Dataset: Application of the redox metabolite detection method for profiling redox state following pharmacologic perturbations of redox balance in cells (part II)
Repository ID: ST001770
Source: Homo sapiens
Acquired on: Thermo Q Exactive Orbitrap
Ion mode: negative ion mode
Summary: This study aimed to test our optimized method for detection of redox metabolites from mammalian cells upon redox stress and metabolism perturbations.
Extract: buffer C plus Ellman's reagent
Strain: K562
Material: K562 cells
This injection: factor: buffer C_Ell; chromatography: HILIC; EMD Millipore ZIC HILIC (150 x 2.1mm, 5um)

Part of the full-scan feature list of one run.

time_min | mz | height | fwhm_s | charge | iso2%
3.21 | 319.598 | 5.5e4 | 15 | - | -
3.21 | 125.036 | 5.4e4 | 9 | - | -
3.21 | 393.990 | 5.4e4 | 15 | - | -
3.24 | 176.039 | 7.2e5 | 15 | - | -
3.24 | 322.908 | 6.6e5 | 25 | - | -
3.24 | 448.966 | 5.3e5 | 52 | 1 | -
3.24 | 378.989 | 2.9e5 | 14 | 1 | -
3.24 | 144.067 | 2.2e5 | 17 | - | -
3.24 | 353.027 | 1.9e5 | 13 | - | -
3.24 | 189.068 | 1.8e5 | 24 | - | -
3.24 | 459.327 | 1.2e5 | 18 | - | -
3.24 | 353.032 | 1.1e5 | 11 | - | -
3.24 | 639.198 | 9.7e4 | 23 | - | -
3.24 | 414.920 | 9.6e4 | 23 | - | -
3.24 | 353.068 | 9.5e4 | 13 | - | -
3.24 | 154.967 | 7.7e4 | 15 | - | -
3.24 | 287.496 | 7.6e4 | 6 | - | -
3.24 | 169.124 | 7.2e4 | 11 | - | -
3.24 | 137.036 | 6.9e4 | 13 | - | -
3.24 | 213.186 | 6.9e4 | 11 | - | -
3.24 | 151.001 | 5.5e4 | 9 | - | -
3.28 | 152.971 | 9.4e5 | 32 | - | -
3.28 | 151.964 | 5.9e5 | 30 | - | -
3.28 | 396.999 | 5.0e5 | 27 | 1 | 5
3.28 | 685.205 | 4.0e5 | 38 | 1 | -
3.28 | 100.986 | 3.8e5 | 101 | - | -
3.28 | 290.979 | 3.3e5 | 15 | 1 | -
3.28 | 216.933 | 2.9e5 | 28 | - | -
3.28 | 480.892 | 2.7e5 | 16 | 1 | 17
3.28 | 288.109 | 2.0e5 | 17 | - | -
3.28 | 232.119 | 1.2e5 | 11 | - | -
3.28 | 92.022 | 9.3e4 | 19 | - | -
3.28 | 224.986 | 7.6e4 | 34 | - | -
3.28 | 114.056 | 7.5e4 | 15 | - | -
3.28 | 350.976 | 6.3e4 | 15 | - | -
3.32 | 342.097 | 6.0e5 | 30 | 2 | -
3.32 | 177.997 | 1.5e5 | 13 | - | -
3.32 | 191.020 | 1.4e5 | 24 | - | -
3.32 | 211.061 | 1.4e5 | 11 | - | -
3.32 | 87.009 | 9.7e4 | 15 | - | -
3.32 | 135.945 | 7.7e4 | 45 | - | -
3.32 | 303.108 | 6.2e4 | 6 | - | -
3.32 | 267.233 | 6.0e4 | 15 | - | -
3.32 | 157.051 | 5.4e4 | 9 | - | -
3.35 | 461.908 | 5.1e5 | 22 | - | -
3.35 | 260.923 | 5.1e5 | 29 | - | -
3.35 | 167.989 | 4.8e5 | 21 | - | -
3.35 | 392.986 | 3.9e5 | 16 | - | -
3.35 | 204.981 | 3.0e5 | 11 | - | -
3.35 | 168.966 | 3.0e5 | 28 | - | -
3.35 | 168.013 | 1.8e5 | 17 | - | -
3.35 | 363.109 | 1.7e5 | 15 | 1 | -
3.35 | 490.883 | 1.6e5 | 18 | - | -
3.35 | 321.985 | 1.6e5 | 12 | - | -
3.35 | 575.093 | 1.6e5 | 12 | 1 | -
3.35 | 493.998 | 1.4e5 | 8 | - | -
3.35 | 399.956 | 1.2e5 | 18 | - | -
3.35 | 301.995 | 1.0e5 | 5 | - | -
3.35 | 373.084 | 9.0e4 | 15 | - | -
3.35 | 227.104 | 9.0e4 | 5 | - | -
3.35 | 262.919 | 8.4e4 | 15 | - | -
3.35 | 320.102 | 7.2e4 | 4 | - | -
3.35 | 248.973 | 5.4e4 | 6 | - | -
3.37 | 270.008 | 2.0e5 | 13 | - | -
3.37 | 242.013 | 1.4e5 | 8 | - | -
3.39 | 89.024 | 3.7e5 | 112 | - | -
3.39 | 117.019 | 2.1e5 | 34 | - | -
3.39 | 462.900 | 1.9e5 | 21 | 1 | -
3.39 | 558.836 | 1.4e5 | 9 | - | -
3.39 | 269.249 | 1.2e5 | 11 | - | -
3.39 | 152.982 | 1.0e5 | 9 | - | -
3.39 | 133.042 | 1.0e5 | 15 | - | -
3.39 | 223.980 | 8.9e4 | 11 | - | -
3.39 | 367.098 | 7.9e4 | 4 | - | -
3.39 | 687.206 | 6.8e4 | 22 | - | -
3.39 | 230.138 | 6.2e4 | 6 | - | -
3.41 | 404.166 | 6.3e4 | 17 | - | -
3.42 | 150.986 | 5.8e5 | 19 | - | -
3.42 | 167.994 | 2.1e5 | 6 | - | -
3.42 | 120.009 | 2.1e5 | 65 | - | -
3.42 | 488.912 | 2.0e5 | 14 | - | -
3.42 | 267.124 | 1.4e5 | 30 | - | -
3.42 | 672.911 | 1.1e5 | 11 | - | -
3.42 | 309.958 | 1.0e5 | 6 | - | -
3.42 | 151.001 | 8.9e4 | 11 | - | -
3.42 | 694.895 | 8.7e4 | 10 | - | -
3.42 | 321.975 | 7.0e4 | 11 | - | -
3.42 | 323.983 | 5.7e4 | 9 | - | -
3.46 | 351.103 | 8.2e5 | 31 | 1 | -
3.46 | 398.953 | 7.8e5 | 22 | - | -
3.46 | 229.135 | 4.1e5 | 24 | - | -
3.46 | 138.968 | 3.1e5 | 9 | - | -
3.46 | 400.949 | 2.9e5 | 18 | - | -
3.46 | 267.091 | 2.6e5 | 14 | - | -
3.46 | 276.980 | 2.1e5 | 16 | - | -
3.46 | 450.915 | 1.8e5 | 5 | - | -
3.46 | 312.172 | 1.7e5 | 10 | - | -
3.46 | 336.328 | 1.4e5 | 10 | - | -
3.46 | 101.024 | 1.2e5 | 73 | - | -
3.46 | 223.029 | 1.1e5 | 9 | - | -
